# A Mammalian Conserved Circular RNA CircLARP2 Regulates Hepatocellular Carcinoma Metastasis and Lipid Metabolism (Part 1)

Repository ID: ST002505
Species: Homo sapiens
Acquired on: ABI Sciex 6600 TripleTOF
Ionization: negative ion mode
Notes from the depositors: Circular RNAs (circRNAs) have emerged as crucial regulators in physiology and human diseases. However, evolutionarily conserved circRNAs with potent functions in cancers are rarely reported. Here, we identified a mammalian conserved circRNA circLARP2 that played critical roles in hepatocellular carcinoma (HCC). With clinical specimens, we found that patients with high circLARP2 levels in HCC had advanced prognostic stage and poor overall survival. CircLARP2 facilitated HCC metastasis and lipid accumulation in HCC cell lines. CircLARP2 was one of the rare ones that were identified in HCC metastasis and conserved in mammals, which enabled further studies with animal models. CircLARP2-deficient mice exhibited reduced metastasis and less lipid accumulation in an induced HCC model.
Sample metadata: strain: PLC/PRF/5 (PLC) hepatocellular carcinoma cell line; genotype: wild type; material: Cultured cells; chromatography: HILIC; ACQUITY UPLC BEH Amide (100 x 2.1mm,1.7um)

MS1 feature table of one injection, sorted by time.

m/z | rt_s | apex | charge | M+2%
329.145 | 356 | 1.1e3 | - | -
76.970 | 357 | 3.2e3 | - | -
161.058 | 357 | 2.3e3 | - | -
214.034 | 357 | 1.4e3 | - | -
336.088 | 357 | 1.2e3 | - | -
787.402 | 358 | 2.0e3 | 1 | -
94.980 | 358 | 1.1e3 | - | -
445.133 | 359 | 2.6e3 | - | -
309.075 | 359 | 2.0e3 | - | -
220.081 | 359 | 1.9e3 | - | -
787.393 | 359 | 1.7e3 | 1 | -
248.971 | 359 | 1.1e3 | - | -
797.420 | 359 | 9.9e2 | - | -
102.055 | 359 | 5.5e3 | - | -
131.035 | 359 | 1.7e3 | - | -
246.107 | 359 | 1.4e3 | - | -
402.197 | 359 | 1.3e3 | - | -
228.065 | 359 | 1.3e3 | - | -
244.096 | 359 | 1.2e3 | - | -
221.065 | 359 | 1.2e3 | - | -
445.128 | 360 | 3.0e3 | 1 | -
171.076 | 360 | 2.9e3 | 1 | -
418.112 | 360 | 2.7e3 | 1 | 34
388.144 | 361 | 1.1e3 | - | -
333.058 | 362 | 6.9e3 | 1 | -
327.166 | 362 | 4.4e3 | - | -
281.111 | 362 | 3.8e3 | - | -
331.042 | 362 | 2.8e3 | - | -
547.178 | 362 | 2.3e3 | - | -
194.048 | 362 | 2.0e3 | - | -
473.238 | 362 | 1.6e3 | - | -
227.065 | 362 | 1.6e3 | - | -
571.284 | 362 | 1.2e3 | 1 | -
197.055 | 362 | 1.1e3 | - | -
62.991 | 362 | 1.0e3 | - | -
601.294 | 363 | 7.1e3 | 1 | 7
249.015 | 363 | 2.6e3 | - | -
536.209 | 363 | 2.4e3 | 1 | -
428.177 | 363 | 2.3e3 | 1 | -
473.233 | 363 | 1.6e3 | - | -
227.069 | 363 | 1.6e3 | - | -
189.087 | 363 | 1.5e3 | - | -
305.078 | 364 | 8.3e3 | 1 | 6
127.051 | 364 | 2.2e3 | - | -
680.309 | 364 | 1.8e3 | 1 | 18
186.021 | 364 | 9.7e2 | - | -
351.064 | 365 | 6.1e3 | - | -
332.090 | 365 | 5.7e3 | - | -
286.101 | 365 | 3.4e3 | - | -
544.276 | 365 | 2.2e3 | 1 | -
121.028 | 365 | 1.7e3 | - | -
265.080 | 365 | 2.7e3 | - | -
191.066 | 365 | 1.8e3 | - | -
167.043 | 365 | 1.4e3 | - | -
230.039 | 365 | 1.3e3 | - | -
166.044 | 365 | 1.2e3 | - | -
313.113 | 365 | 1.1e3 | - | -
175.071 | 366 | 6.9e3 | 1 | -
362.100 | 366 | 3.2e3 | 1 | 15
343.122 | 366 | 1.6e3 | - | -
579.196 | 366 | 1.1e3 | 1 | -
260.048 | 366 | 1.0e3 | - | -
167.995 | 366 | 9.9e2 | - | -
418.181 | 367 | 7.5e3 | - | -
302.095 | 367 | 2.2e3 | - | -
615.309 | 367 | 1.2e3 | - | -
404.103 | 368 | 2.0e3 | 1 | -
460.165 | 368 | 1.9e3 | 1 | -
983.513 | 368 | 1.9e3 | 1 | 22
168.077 | 368 | 1.1e3 | - | -
446.149 | 369 | 5.4e3 | - | -
333.060 | 369 | 5.1e3 | - | -
203.101 | 369 | 2.9e3 | - | -
228.063 | 369 | 2.1e3 | - | -
645.283 | 369 | 2.1e3 | - | -
627.306 | 369 | 1.9e3 | - | -
352.066 | 369 | 1.8e3 | - | -
443.137 | 369 | 1.7e3 | - | -
189.013 | 369 | 1.7e3 | - | -
726.374 | 369 | 1.4e3 | - | -
215.140 | 369 | 1.4e3 | - | -
573.116 | 369 | 1.3e3 | 1 | -
218.078 | 369 | 1.3e3 | - | -
378.146 | 369 | 9.8e2 | - | -
447.205 | 370 | 6.6e3 | 1 | -
506.149 | 370 | 5.4e3 | - | -
548.180 | 370 | 4.0e3 | 1 | -
299.065 | 370 | 3.3e3 | - | -
479.112 | 370 | 2.8e3 | - | -
377.085 | 370 | 2.0e3 | - | -
116.071 | 370 | 1.9e3 | - | -
608.182 | 370 | 1.7e3 | - | -
188.102 | 370 | 1.7e3 | - | -
562.197 | 370 | 1.6e3 | 1 | -
414.159 | 370 | 1.5e3 | - | -
526.771 | 370 | 1.2e3 | - | -
379.083 | 370 | 1.1e3 | - | -
343.158 | 370 | 1.1e3 | - | -
255.109 | 370 | 1.0e3 | - | -
404.165 | 371 | 2.0e3 | - | -
